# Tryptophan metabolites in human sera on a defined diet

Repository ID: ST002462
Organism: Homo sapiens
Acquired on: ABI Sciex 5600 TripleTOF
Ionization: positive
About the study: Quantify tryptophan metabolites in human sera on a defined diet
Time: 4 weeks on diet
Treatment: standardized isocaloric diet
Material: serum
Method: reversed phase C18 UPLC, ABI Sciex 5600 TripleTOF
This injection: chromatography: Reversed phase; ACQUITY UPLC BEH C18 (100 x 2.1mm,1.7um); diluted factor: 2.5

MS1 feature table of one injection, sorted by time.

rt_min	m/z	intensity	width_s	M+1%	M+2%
17.17	115.104	1.0e2	14	-	-
17.17	143.973	9.8e1	25	-	-
17.17	263.185	9.3e1	25	-	-
17.17	378.821	8.9e1	16	-	-
17.17	187.080	7.6e1	41	-	-
17.17	213.207	6.9e1	21	-	-
17.21	167.051	7.4e2	23	-	-
17.21	410.813	6.8e2	32	54	-
17.21	390.093	2.5e2	18	-	-
17.21	403.322	1.9e2	39	-	-
17.21	435.402	1.8e2	9	-	-
17.21	380.298	1.5e2	23	-	-
17.21	386.359	1.4e2	41	-	-
17.21	334.151	1.3e2	16	-	-
17.21	114.145	1.3e2	23	-	-
17.21	319.233	1.3e2	39	-	-
17.21	434.424	1.1e2	18	-	-
17.21	419.404	1.1e2	21	-	-
17.21	325.201	1.0e2	14	-	-
17.21	448.400	9.7e1	9	-	-
17.21	437.248	8.9e1	16	-	-
17.21	193.178	7.7e1	18	-	-
17.21	450.352	7.3e1	9	-	-
17.25	375.335	7.3e2	9	-	-
17.25	358.178	2.6e2	23	-	-
17.25	313.310	2.6e2	9	-	-
17.25	239.113	1.4e2	18	-	-
17.25	220.136	1.2e2	120	-	-
17.25	399.818	1.2e2	23	-	-
17.25	333.316	1.2e2	23	-	-
17.25	475.393	1.0e2	23	-	-
17.25	220.205	1.0e2	28	-	-
17.25	99.977	9.0e1	37	-	-
17.25	193.143	8.7e1	21	-	-
17.25	158.978	8.7e1	18	-	-
17.25	194.138	8.2e1	23	-	-
17.25	178.177	7.0e1	23	-	-
17.29	300.178	1.9e2	18	-	-
17.29	393.258	1.7e2	46	-	-
17.29	453.417	1.4e2	14	-	-
17.29	275.195	1.3e2	14	-	-
17.29	227.224	1.1e2	23	-	-
17.29	423.318	1.1e2	14	-	-
17.29	477.416	1.0e2	30	-	-
17.29	363.121	8.6e1	12	-	-
17.29	310.347	6.9e1	14	-	-
17.33	351.292	5.9e2	18	-	-
17.33	395.370	3.7e2	32	-	-
17.33	377.350	3.3e2	16	-	-
17.33	299.174	2.2e2	21	-	-
17.33	363.847	1.5e2	28	-	-
17.33	311.185	8.8e1	16	-	-
17.37	461.383	6.0e2	16	-	-
17.37	366.275	4.5e2	21	-	-
17.37	469.375	3.5e2	7	-	-
17.37	439.397	3.0e2	9	-	-
17.37	421.382	2.3e2	14	-	-
17.40	156.154	5.6e2	16	-	-
17.40	293.319	5.0e2	18	-	-
17.40	151.163	4.9e2	14	-	-
17.40	339.246	2.2e2	11	-	-
17.40	181.176	1.5e2	21	-	-
17.44	338.239	1.7e2	14	-	-
17.48	427.296	6.1e2	16	-	-
17.48	284.848	5.8e2	9	-	-
17.48	285.246	3.8e2	11	-	-
17.48	292.296	2.7e2	12	-	-
17.48	350.299	2.6e2	16	-	-
17.48	351.296	2.0e2	41	-	-
17.48	111.126	1.6e2	18	-	-
17.52	95.093	8.7e2	12	-	-
17.52	123.128	8.1e2	12	-	-
17.52	149.145	7.8e2	16	-	-
17.52	142.136	6.8e2	11	-	-
17.52	170.172	6.7e2	11	-	-
17.52	137.145	6.0e2	12	-	-
17.52	125.110	5.7e2	7	-	-
17.52	195.193	4.9e2	12	-	-
17.52	177.182	4.2e2	7	-	-
17.52	165.180	4.1e2	18	-	-
17.52	97.109	3.8e2	18	-	-
17.52	201.185	3.6e2	9	-	-
17.52	339.381	3.5e2	18	-	-
17.52	242.312	3.0e2	21	-	-
17.52	121.112	2.8e2	16	-	-
17.52	109.110	2.4e2	21	-	-
17.52	147.130	2.3e2	14	-	-
17.52	139.125	2.3e2	28	-	-
17.52	199.191	1.8e2	48	-	-
17.56	219.235	6.7e2	14	-	-
17.56	490.417	1.2e2	23	-	-
17.56	171.157	1.1e2	37	-	-
17.60	195.121	7.1e2	16	-	-
17.60	81.076	5.9e2	14	-	-
17.60	171.117	3.8e2	12	-	-
17.60	126.972	3.3e2	14	-	-
17.60	98.969	3.2e2	18	-	-
17.60	189.182	3.0e2	12	-	-
17.60	123.110	2.4e2	69	-	-
17.63	124.098	6.7e2	23	-	-
